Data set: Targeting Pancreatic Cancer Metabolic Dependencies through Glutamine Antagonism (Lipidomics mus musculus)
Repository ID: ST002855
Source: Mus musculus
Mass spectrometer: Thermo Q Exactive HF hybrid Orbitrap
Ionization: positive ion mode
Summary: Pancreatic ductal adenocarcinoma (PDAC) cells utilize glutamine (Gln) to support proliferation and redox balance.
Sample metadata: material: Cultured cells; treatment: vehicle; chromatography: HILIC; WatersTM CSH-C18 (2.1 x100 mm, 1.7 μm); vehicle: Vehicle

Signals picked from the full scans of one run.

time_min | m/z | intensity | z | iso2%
10.03 | 740.5590 | 1.9e4 | 1 | -
10.06 | 778.5358 | 6.8e4 | 1 | -
10.06 | 710.4731 | 5.7e4 | 1 | -
10.06 | 714.5049 | 5.4e4 | 1 | -
10.06 | 732.4552 | 2.6e4 | 1 | -
10.06 | 866.5753 | 1.4e4 | 1 | -
10.08 | 726.5045 | 5.0e4 | 1 | -
10.08 | 714.5432 | 4.3e4 | 1 | 18
10.08 | 782.5650 | 2.9e4 | 1 | -
10.12 | 764.5799 | 2.1e4 | 1 | -
10.14 | 802.5358 | 3.2e4 | 1 | -
10.14 | 840.6114 | 1.5e4 | 1 | -
10.16 | 818.5696 | 1.5e4 | 1 | -
10.16 | 990.4901 | 1.4e4 | 1 | -
10.19 | 878.5753 | 1.5e5 | 1 | 15
10.19 | 883.5307 | 9.5e4 | 1 | 17
10.19 | 861.5490 | 5.0e4 | 1 | -
10.19 | 905.5127 | 4.9e4 | 1 | -
10.19 | 786.5279 | 3.9e4 | 1 | -
10.19 | 768.5539 | 2.8e4 | 1 | -
10.19 | 832.5852 | 1.6e4 | 1 | -
10.21 | 928.5911 | 1.4e5 | 1 | -
10.21 | 601.5191 | 9.3e4 | 1 | -
10.21 | 933.5465 | 8.4e4 | 1 | 16
10.21 | 760.4889 | 6.3e4 | 1 | 13
10.21 | 651.5349 | 5.3e4 | 1 | 10
10.21 | 955.5281 | 4.2e4 | 1 | 22
10.21 | 782.4706 | 3.7e4 | 1 | -
10.21 | 911.5647 | 3.3e4 | 1 | -
10.21 | 808.5100 | 1.5e4 | - | -
10.25 | 703.5750 | 8.0e4 | 1 | 10
10.25 | 725.5572 | 1.7e4 | 1 | -
10.27 | 847.5695 | 1.3e4 | - | -
10.30 | 686.5096 | 9.5e4 | 1 | -
10.30 | 790.5746 | 7.0e4 | 1 | -
10.30 | 676.5277 | 3.1e4 | 1 | -
10.32 | 771.4874 | 1.3e4 | - | -
10.34 | 734.5694 | 7.4e4 | 1 | 10
10.34 | 715.5752 | 2.1e4 | 1 | -
10.34 | 468.4409 | 2.0e4 | 1 | -
10.34 | 764.5228 | 1.9e4 | 1 | -
10.34 | 738.5431 | 1.7e4 | 1 | -
10.34 | 720.4968 | 1.5e4 | 1 | -
10.36 | 752.5589 | 1.6e4 | 1 | -
10.38 | 825.4980 | 2.6e4 | 1 | -
10.40 | 740.5203 | 1.3e5 | 1 | 11
10.40 | 688.5281 | 6.4e4 | 1 | -
10.40 | 394.4041 | 3.1e4 | 1 | -
10.40 | 930.6068 | 2.6e4 | 1 | -
10.40 | 740.5590 | 1.7e4 | 1 | -
10.40 | 812.5432 | 1.4e4 | 1 | -
10.42 | 887.5646 | 5.1e4 | 1 | 21
10.42 | 1016.5059 | 1.8e4 | 1 | -
10.42 | 708.5542 | 1.4e4 | 1 | -
10.45 | 909.5465 | 1.3e5 | 1 | -
10.45 | 627.5350 | 1.0e5 | 1 | 12
10.45 | 931.5287 | 6.4e4 | 1 | -
10.45 | 828.5516 | 2.5e4 | 1 | -
10.47 | 902.4894 | 1.4e4 | 1 | -
10.49 | 858.5260 | 1.0e5 | - | -
10.49 | 880.5079 | 5.9e4 | - | -
10.49 | 978.4749 | 1.4e4 | - | -
10.51 | 702.5440 | 2.4e4 | 1 | -
10.60 | 760.5854 | 3.6e4 | 1 | -
10.60 | 778.5751 | 1.5e4 | 1 | -
10.62 | 768.5545 | 4.8e4 | 1 | -
10.66 | 875.4960 | 2.0e4 | 1 | -
10.66 | 892.5915 | 2.0e4 | 1 | -
10.66 | 939.4715 | 1.4e4 | 1 | -
10.69 | 881.5128 | 1.4e5 | 1 | 14
10.69 | 712.5255 | 1.0e5 | 1 | -
10.69 | 838.5526 | 8.2e4 | 1 | 7
10.69 | 966.4903 | 4.1e4 | 1 | 21
10.69 | 979.4800 | 2.3e4 | 1 | -
10.69 | 797.5029 | 1.4e4 | 1 | -
10.71 | 714.5441 | 7.3e4 | 1 | -
10.71 | 1001.4621 | 1.8e4 | 1 | -
10.73 | 804.5516 | 2.5e4 | 1 | -
10.73 | 752.5800 | 1.7e4 | 1 | -
10.75 | 734.5697 | 3.5e4 | 1 | 12
10.75 | 851.5136 | 1.8e4 | 1 | -
10.75 | 764.5799 | 1.6e4 | 1 | -
10.77 | 766.5357 | 9.5e4 | 1 | 9
10.77 | 847.5696 | 1.5e4 | 1 | -
10.79 | 714.5073 | 3.8e4 | 1 | -
10.81 | 722.5122 | 4.5e4 | 1 | -
10.81 | 887.5524 | 3.4e4 | - | -
10.84 | 738.5072 | 3.4e4 | 1 | -
10.84 | 762.5418 | 2.1e4 | - | -
10.86 | 832.5852 | 1.5e4 | 1 | -
10.86 | 353.2660 | 1.3e4 | - | -
10.92 | 794.5692 | 6.1e4 | 1 | -
10.92 | 1016.5055 | 5.1e4 | 1 | -
10.92 | 947.5016 | 1.6e4 | - | -
10.92 | 1050.4645 | 1.4e4 | - | -
10.92 | 986.4885 | 1.3e4 | - | -
10.95 | 907.5280 | 1.8e5 | 1 | -
10.95 | 703.5747 | 9.3e4 | 1 | -
10.95 | 925.5116 | 4.8e4 | 1 | 22
10.95 | 992.5061 | 4.6e4 | 1 | 23
10.95 | 369.3512 | 4.2e4 | 1 | -
10.95 | 1029.4964 | 3.0e4 | 1 | -
10.95 | 1005.4955 | 2.9e4 | 1 | -
10.95 | 1051.4776 | 2.8e4 | 1 | -
10.95 | 901.5113 | 2.7e4 | 1 | -
10.95 | 1772.1005 | 2.6e4 | 1 | 78
10.95 | 523.3755 | 2.4e4 | 1 | -
10.95 | 989.4866 | 2.3e4 | - | -
10.95 | 1794.0834 | 2.2e4 | 1 | -
10.95 | 1013.5309 | 2.0e4 | 1 | -
10.95 | 725.5565 | 1.9e4 | - | -
10.95 | 1007.5145 | 1.9e4 | - | -
10.95 | 816.5896 | 1.6e4 | 1 | -
10.95 | 613.5555 | 1.5e4 | - | -
10.95 | 1010.4890 | 1.5e4 | - | -
10.95 | 457.3497 | 1.4e4 | - | -
10.95 | 989.5309 | 1.4e4 | 1 | -
10.95 | 1816.0647 | 1.3e4 | 1 | -
10.97 | 691.5735 | 8.2e4 | 1 | -
10.97 | 738.5409 | 7.1e4 | 1 | -
10.97 | 626.5464 | 3.0e4 | - | -
10.97 | 568.4933 | 2.9e4 | 1 | -
10.97 | 1027.4777 | 2.3e4 | 1 | -
10.97 | 965.4868 | 2.2e4 | - | -
10.97 | 713.5565 | 2.1e4 | - | -
10.97 | 1074.4634 | 1.5e4 | - | -
10.97 | 983.5136 | 1.3e4 | 1 | -
10.97 | 895.5667 | 1.3e4 | 1 | -
10.99 | 535.8833 | 4.1e4 | - | -
10.99 | 538.8811 | 3.4e4 | - | -
10.99 | 873.5851 | 2.6e4 | 1 | -
10.99 | 636.4964 | 2.2e4 | - | -
10.99 | 800.4741 | 1.7e4 | 1 | -
10.99 | 474.2679 | 1.6e4 | - | -
10.99 | 760.5851 | 1.5e4 | - | -
10.99 | 598.9395 | 1.4e4 | - | -
11.01 | 714.5437 | 5.4e4 | 1 | -
11.01 | 778.5358 | 3.6e4 | 1 | -
11.01 | 913.4512 | 2.1e4 | 1 | -
11.01 | 688.5278 | 1.9e4 | - | -
11.03 | 806.4917 | 1.2e5 | 1 | 12
11.03 | 828.4736 | 2.4e4 | 1 | -
11.03 | 957.5441 | 1.8e4 | 1 | -
11.03 | 926.4405 | 1.8e4 | - | -
11.03 | 740.5436 | 1.8e4 | 1 | -
11.05 | 930.6068 | 8.5e4 | 1 | 16
11.05 | 935.5622 | 4.3e4 | 1 | -
11.05 | 653.5507 | 3.2e4 | 1 | -
11.05 | 891.4698 | 2.5e4 | 1 | -
11.05 | 551.5034 | 2.1e4 | 1 | -
11.05 | 913.5802 | 1.7e4 | 1 | -
11.05 | 904.4596 | 1.7e4 | 1 | -
11.07 | 752.5205 | 3.3e4 | 1 | -
11.10 | 748.5277 | 2.4e4 | - | -
11.12 | 706.5385 | 7.4e4 | 1 | -
11.12 | 811.5290 | 6.2e4 | - | -
11.12 | 736.5853 | 2.1e4 | 1 | -
11.12 | 854.4899 | 1.6e4 | 1 | -
11.12 | 728.5203 | 1.3e4 | - | -
11.14 | 832.5076 | 7.1e4 | 1 | -
11.14 | 764.5210 | 5.1e4 | 1 | -
11.18 | 696.4966 | 2.5e4 | 1 | -
11.21 | 917.4857 | 1.5e4 | - | -
11.23 | 577.5188 | 1.9e5 | 1 | 10
11.23 | 834.5262 | 1.2e5 | 1 | 14
11.23 | 771.5147 | 1.1e5 | 1 | -
11.23 | 793.4966 | 6.1e4 | 1 | 14
11.23 | 749.5322 | 5.2e4 | 1 | -
11.23 | 768.5651 | 2.1e4 | - | -
11.23 | 941.4860 | 1.4e4 | - | -
11.23 | 878.4733 | 1.3e4 | - | -
11.25 | 856.5077 | 7.1e4 | 1 | 13
11.25 | 792.5905 | 5.2e4 | 1 | 16
11.25 | 714.5071 | 3.0e4 | 1 | -
11.25 | 556.8923 | 1.5e4 | - | -
11.31 | 828.5508 | 7.5e4 | 1 | -
11.31 | 804.5515 | 3.7e4 | 1 | -
11.31 | 678.5435 | 3.7e4 | - | -
11.31 | 882.5232 | 2.0e4 | - | -
11.34 | 688.5278 | 1.0e5 | 1 | -
11.34 | 860.5409 | 4.6e4 | 1 | -
11.34 | 702.5441 | 3.3e4 | - | -
11.34 | 930.4785 | 1.6e4 | - | -
11.34 | 896.5145 | 1.3e4 | - | -
11.36 | 838.5586 | 1.8e5 | 1 | 20
11.36 | 764.5579 | 1.5e5 | 1 | -
11.36 | 880.5903 | 1.4e5 | 1 | -
11.36 | 811.5373 | 1.3e5 | - | -
11.36 | 778.5347 | 6.1e4 | 1 | -
11.36 | 863.5638 | 5.1e4 | 1 | -
11.39 | 823.5230 | 1.4e5 | 1 | -
11.39 | 1119.3283 | 1.1e5 | 2 | -
11.39 | 603.5345 | 9.0e4 | - | -
11.39 | 801.5422 | 8.9e4 | 1 | -
11.39 | 1065.8489 | 6.5e4 | 2 | -
11.39 | 1105.8191 | 4.7e4 | 2 | -
11.39 | 785.5314 | 4.7e4 | 2 | -
11.39 | 765.0357 | 3.7e4 | 2 | -
11.39 | 715.0631 | 2.8e4 | - | -
11.39 | 794.0150 | 2.7e4 | - | -
